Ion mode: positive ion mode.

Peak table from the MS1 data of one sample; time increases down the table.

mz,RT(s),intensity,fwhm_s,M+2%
182.986,499,3.4e1,4,-
100.010,499,9.1e0,16,-
187.956,499,7.1e0,6,-
154.996,501,4.2e1,11,-
236.938,501,9.1e0,6,-
538.208,501,8.1e0,4,-
467.281,502,2.6e1,4,-
171.992,502,1.6e1,3,-
111.982,502,3.1e1,7,-
102.092,503,2.2e1,11,-
126.958,503,7.2e0,7,-
112.960,503,2.1e1,10,-
140.995,503,1.5e1,6,-
145.931,504,1.2e1,3,-
468.267,504,7.1e0,3,-
159.968,505,1.8e1,9,-
565.309,505,8.5e0,4,-
171.990,505,1.7e1,14,-
159.964,505,1.7e1,9,-
467.267,506,2.0e1,5,-
185.986,506,1.7e1,3,-
111.517,507,2.0e1,3,-
117.961,507,1.0e1,4,-
112.518,508,1.2e1,8,-
129.954,508,9.0e0,5,-
139.956,508,6.5e0,3,-
115.965,509,3.0e1,44,-
241.883,509,2.5e1,6,-
111.522,510,1.6e1,2,-
303.877,510,1.4e1,6,-
100.508,510,2.7e1,61,-
114.973,511,1.9e1,4,-
113.013,511,1.2e1,17,-
101.505,511,7.1e0,7,-
158.003,511,1.3e1,12,-
140.996,512,1.8e1,6,-
182.980,512,3.4e1,6,-
125.965,512,8.1e0,8,-
159.970,513,1.8e1,5,-
467.276,513,2.7e1,12,-
112.956,514,1.6e1,8,-
213.886,514,8.1e0,3,-
169.978,515,2.5e1,7,-
130.014,516,1.0e1,2,-
468.267,516,8.1e0,5,-
199.995,516,7.1e0,4,-
241.890,517,2.1e1,7,-
184.978,518,1.5e1,4,-
113.013,518,9.1e0,4,-
110.520,518,8.1e0,3,-
258.885,519,1.5e1,5,-
165.978,519,1.0e1,3,-
186.954,521,5.3e1,4,-
111.981,521,2.6e1,5,-
147.963,522,8.7e0,5,-
201.010,522,2.4e1,4,-
142.974,522,1.7e1,2,-
145.950,523,2.0e1,5,-
241.881,524,2.5e1,7,-
140.993,524,1.6e1,7,-
131.963,524,6.6e0,5,-
114.967,526,1.4e1,9,-
171.991,526,1.3e1,4,-
113.011,526,1.1e1,4,-
138.973,527,9.1e0,4,-
241.887,529,2.9e1,11,-
117.963,529,1.6e1,8,-
468.271,529,7.1e0,4,-
143.963,529,2.1e1,3,-
258.891,529,1.4e1,4,-
154.996,530,4.2e1,16,-
102.090,530,2.0e1,8,-
169.984,530,1.6e1,2,-
158.003,530,1.4e1,8,-
101.070,530,6.8e0,6,-
139.985,531,3.4e1,11,-
171.989,531,2.2e1,3,-
111.982,531,3.0e1,14,-
467.283,531,2.1e1,4,-
145.955,531,1.0e1,5,-
275.198,532,1.5e1,5,-
139.991,532,2.6e1,9,-
158.008,533,1.2e1,3,-
138.979,533,8.1e0,5,-
186.959,534,5.0e1,2,-
100.009,534,8.1e0,5,-
169.979,535,2.2e1,10,-
112.962,535,1.7e1,14,-
258.888,535,1.7e1,4,-
140.990,535,1.6e1,4,-
303.892,535,1.2e1,4,-
114.971,535,1.2e1,5,-
139.023,535,7.8e0,8,-
101.508,535,6.6e0,5,-
111.986,537,3.5e1,13,-
138.975,537,8.1e0,5,-
117.961,538,1.4e1,5,-
245.873,538,7.3e0,3,-
117.935,538,7.1e0,5,-
110.018,538,4.1e1,74,-
243.878,538,1.2e1,3,-
112.958,539,1.5e1,5,-
303.886,539,1.3e1,6,-
201.010,540,2.7e1,2,-
242.895,540,9.1e0,4,-
282.905,540,7.1e0,6,-
449.279,540,1.2e1,3,-
145.929,541,1.2e1,8,-
110.517,542,8.1e0,5,-
142.992,542,8.0e0,6,-
143.956,543,2.3e1,4,-
127.967,543,1.1e1,3,-
156.967,544,1.6e1,5,-
263.092,544,6.3e0,3,-
267.123,544,4.2e1,8,-
154.996,544,4.1e1,15,-
475.245,544,2.3e1,5,-
241.888,544,2.0e1,6,-
145.951,544,1.6e1,3,-
489.102,544,1.5e1,2,-
111.517,544,1.4e1,4,-
171.995,544,1.3e1,6,-
366.038,544,1.3e1,4,-
404.214,545,4.1e1,4,-
433.238,545,3.0e1,4,-
241.883,545,2.2e1,4,-
425.138,545,2.0e1,7,-
488.270,545,1.7e1,4,-
795.315,545,9.1e0,6,-
176.971,545,7.8e0,4,-
486.102,545,3.0e1,7,-
369.173,545,1.3e1,4,-
101.071,546,7.1e0,8,-
102.093,546,2.0e1,11,-
489.118,546,1.3e1,3,-
201.006,547,3.1e1,9,-
117.962,547,1.2e1,3,-
100.007,547,8.5e0,6,-
410.159,547,1.7e1,3,-
434.239,547,8.1e0,5,-
165.978,548,1.2e1,3,-
149.022,548,7.1e0,5,-
101.074,549,1.0e1,3,-
409.159,549,5.3e1,4,-
404.207,549,3.2e1,2,-
389.188,549,2.3e1,5,-
139.988,550,3.5e1,14,-
169.976,550,2.3e1,9,-
274.858,550,7.1e0,5,-
112.962,551,2.4e1,21,-
303.882,551,1.4e1,6,-
366.034,551,1.0e1,3,-
165.987,551,1.0e1,4,-
241.884,551,2.8e1,2,-
117.969,552,9.1e0,3,-
110.521,552,8.9e0,6,-
182.983,552,3.6e1,9,-
112.518,553,1.1e1,9,-
185.981,553,1.4e1,5,-
115.964,554,2.7e1,9,-
417.238,554,1.2e1,4,-
154.995,554,3.4e1,4,-
159.964,554,1.8e1,11,-
100.013,555,8.1e0,6,-
128.951,555,5.1e1,3,-
111.518,557,2.2e1,6,-
259.899,557,8.1e0,4,-
110.518,557,7.1e0,4,-
142.960,558,1.3e1,3,-
165.985,558,9.1e0,4,-
154.998,559,3.5e1,6,-
201.011,559,2.7e1,10,-
449.258,559,1.1e1,5,-
100.010,560,1.0e1,4,-
169.976,561,2.0e1,8,-
139.984,561,3.9e1,9,-
303.888,561,1.1e1,4,-
113.016,561,1.0e1,3,-
313.279,561,7.1e0,7,-
140.961,562,1.0e1,3,-
101.070,562,9.1e0,4,-
223.985,562,7.1e0,5,-
111.984,563,3.5e1,4,-
186.960,563,4.7e1,4,-
112.967,563,1.4e1,4,-
485.287,563,9.1e0,7,-
159.969,564,2.0e1,12,-
241.886,564,3.1e1,3,-
184.986,564,2.1e1,5,-
126.962,564,1.2e1,3,-
124.957,564,7.1e0,3,-
139.989,565,3.3e1,6,-
201.005,565,2.3e1,4,-
100.010,565,1.0e1,5,-
176.967,565,7.1e0,4,-
101.009,566,7.1e0,4,-
143.959,567,2.6e1,7,-
149.951,567,1.4e1,5,-
142.970,567,1.3e1,6,-
117.958,568,1.2e1,4,-
113.013,568,1.1e1,5,-
275.881,568,9.1e0,4,-
449.280,568,7.1e0,5,-
147.968,568,7.1e0,6,-
102.092,568,1.9e1,28,-
242.892,569,7.1e0,6,-
182.987,569,3.4e1,5,-
140.995,571,1.0e1,3,-
117.930,571,7.1e0,3,-
101.069,571,6.9e0,4,-
258.892,572,1.7e1,6,-
111.521,573,2.5e1,17,-
243.880,573,9.1e0,9,-
139.987,574,3.2e1,7,-
110.017,575,3.5e1,6,-
115.966,575,3.0e1,22,-
171.992,575,1.7e1,9,-
114.970,575,1.5e1,11,-
141.000,575,1.2e1,4,-
154.996,576,3.8e1,8,-
153.984,576,1.4e1,3,-
145.937,576,1.3e1,3,-
112.955,576,1.4e1,4,-
144.981,576,7.1e0,4,-
417.235,577,1.1e1,4,-
201.005,577,2.2e1,9,-
171.990,577,1.5e1,6,-
111.516,578,1.6e1,5,-
145.958,578,1.2e1,5,-
159.963,578,2.0e1,6,-
112.519,579,1.5e1,28,-
303.889,579,1.3e1,4,-
100.012,579,1.2e1,10,-
110.020,579,4.5e1,12,-
154.993,579,3.9e1,10,-
112.962,580,2.2e1,6,-
157.997,580,9.1e0,5,-
143.960,581,2.6e1,7,-
129.952,581,7.1e0,5,-
100.009,581,1.2e1,4,-
109.517,581,7.1e0,4,-
259.893,582,7.1e0,3,-
204.965,582,7.1e0,7,-
115.966,586,2.5e1,9,-
184.987,587,2.8e1,8,-
111.520,587,2.4e1,10,-
156.982,587,1.4e1,4,-
274.858,587,7.1e0,4,-
102.092,587,1.9e1,7,-
111.983,588,2.8e1,21,-
112.514,588,1.2e1,4,-
110.522,588,7.8e0,7,-
169.977,588,1.7e1,6,-
165.984,588,1.0e1,4,-
113.014,589,1.5e1,14,-
147.962,589,8.1e0,4,-
184.981,590,3.0e1,6,-
117.963,590,1.2e1,9,-
182.980,592,3.4e1,8,-
100.013,592,7.0e0,5,-
111.518,593,2.9e1,9,-
140.993,593,1.8e1,15,-
137.988,593,9.1e0,5,-
241.887,594,3.0e1,6,-
182.984,595,3.7e1,4,-
128.953,595,5.3e1,16,-
154.995,595,3.4e1,8,-
243.884,595,8.9e0,6,-
303.889,596,1.5e1,6,-
153.984,596,1.3e1,8,-
139.986,597,4.3e1,7,-
130.011,597,8.1e0,7,-
143.960,598,2.5e1,15,-
241.883,598,2.9e1,4,-
186.958,599,5.2e1,6,-
145.929,599,1.7e1,8,-
114.971,599,1.2e1,5,-
124.960,599,9.1e0,5,-
147.965,599,7.1e0,5,-
100.508,600,4.4e1,45,-
236.943,600,9.1e0,5,-
101.507,601,8.1e0,3,-
154.993,601,3.8e1,5,-
387.192,601,7.1e0,6,-
101.009,601,7.1e0,2,-
102.092,602,1.8e1,9,-
117.958,602,1.6e1,10,-
165.985,602,1.4e1,7,-
223.988,602,9.1e0,8,-
101.074,602,8.1e0,8,-
182.985,603,3.3e1,4,-
111.519,603,2.7e1,15,-
112.961,603,2.2e1,13,-
139.987,603,4.2e1,21,-
142.963,604,1.2e1,6,-
415.213,605,2.9e1,5,-
114.974,605,1.0e1,5,-
184.985,606,2.7e1,5,-
127.967,606,8.1e0,3,-
153.978,606,7.1e0,5,-
117.964,606,1.4e1,3,-
163.991,606,7.1e0,4,-
182.979,607,3.5e1,4,-
201.002,607,2.4e1,5,-
100.011,607,1.3e1,8,-
101.505,607,7.1e0,7,-
169.981,608,1.8e1,4,-
140.991,608,1.4e1,3,-
115.965,608,3.1e1,7,-
111.981,608,2.1e1,10,-
159.969,609,2.1e1,4,-
346.287,610,1.4e1,4,-
128.951,610,5.0e1,28,-
165.988,610,1.3e1,7,-
113.014,611,1.7e1,15,-
153.978,611,1.5e1,6,-
130.010,612,7.1e0,3,-
156.986,612,1.3e1,6,-
360.312,613,1.3e1,3,-
243.887,613,1.2e1,4,-
191.182,613,1.1e1,7,-
156.959,613,1.0e1,4,-
101.507,613,7.1e0,5,-
201.010,614,1.8e1,3,-
112.965,614,1.5e1,4,-
346.293,614,2.0e1,5,-
154.995,615,3.7e1,9,-
135.114,615,1.3e1,5,-
368.144,615,2.6e1,5,-
337.237,615,1.8e1,4,-
360.301,615,1.3e1,4,-
694.397,616,4.9e1,7,-
169.981,616,1.6e1,5,-
163.987,616,8.0e0,3,-
367.146,616,5.3e1,10,-
497.311,616,5.1e1,6,-
309.203,616,8.1e0,3,-
186.959,617,4.7e1,7,-
258.891,617,1.5e1,4,-
700.359,617,1.2e1,3,-
101.071,617,1.0e1,5,-
159.967,617,1.7e1,4,-
659.356,618,5.2e1,5,-
241.884,618,2.9e1,3,-
184.983,618,2.7e1,3,-
153.985,618,1.3e1,4,-
113.017,619,1.7e1,8,-
185.993,619,1.0e1,5,-
112.516,620,1.9e1,40,-
571.222,620,9.5e0,3,-
390.315,620,1.5e1,3,-
101.067,620,8.1e0,4,-
354.274,621,3.0e1,6,-
346.297,621,1.0e1,4,-
515.312,621,1.0e1,3,-
659.362,621,3.5e1,5,-
110.518,621,9.1e0,5,-
101.508,621,8.1e0,8,-
100.506,622,3.7e1,19,-
142.959,622,1.0e1,4,-
182.982,622,3.5e1,10,-
335.257,622,3.3e1,3,-
101.008,622,9.1e0,4,-
143.960,623,2.9e1,20,-
367.650,623,1.7e1,4,-
153.978,623,1.4e1,5,-
243.885,623,1.3e1,3,-
165.993,623,1.2e1,5,-
390.323,623,9.1e0,6,-
128.952,624,5.1e1,40,-
130.967,624,4.7e1,18,-
139.988,624,4.4e1,15,-
140.995,625,2.0e1,5,-
184.984,626,2.9e1,6,-
258.889,627,1.3e1,4,-
115.964,627,2.9e1,6,-
185.987,627,1.4e1,6,-
241.888,628,2.9e1,9,-
143.957,628,2.7e1,10,-
159.968,628,1.6e1,7,-
477.274,628,1.6e1,3,-
142.982,628,1.4e1,6,-
169.978,630,1.4e1,6,-
101.068,630,1.3e1,2,-
282.904,630,7.1e0,3,-
154.990,630,2.8e1,7,-
492.253,630,1.2e1,3,-
367.145,632,3.9e1,7,-
701.354,632,9.1e0,4,-
699.352,632,5.3e1,10,-
366.139,632,1.7e1,5,-
158.006,632,1.1e1,6,-
117.957,633,1.4e1,6,-
261.219,633,3.7e1,8,-
102.091,633,2.0e1,19,-
368.641,633,7.1e0,8,-
335.260,634,4.1e1,12,-
111.983,634,2.4e1,4,-
497.310,634,1.9e1,3,-
595.268,634,1.1e1,3,-
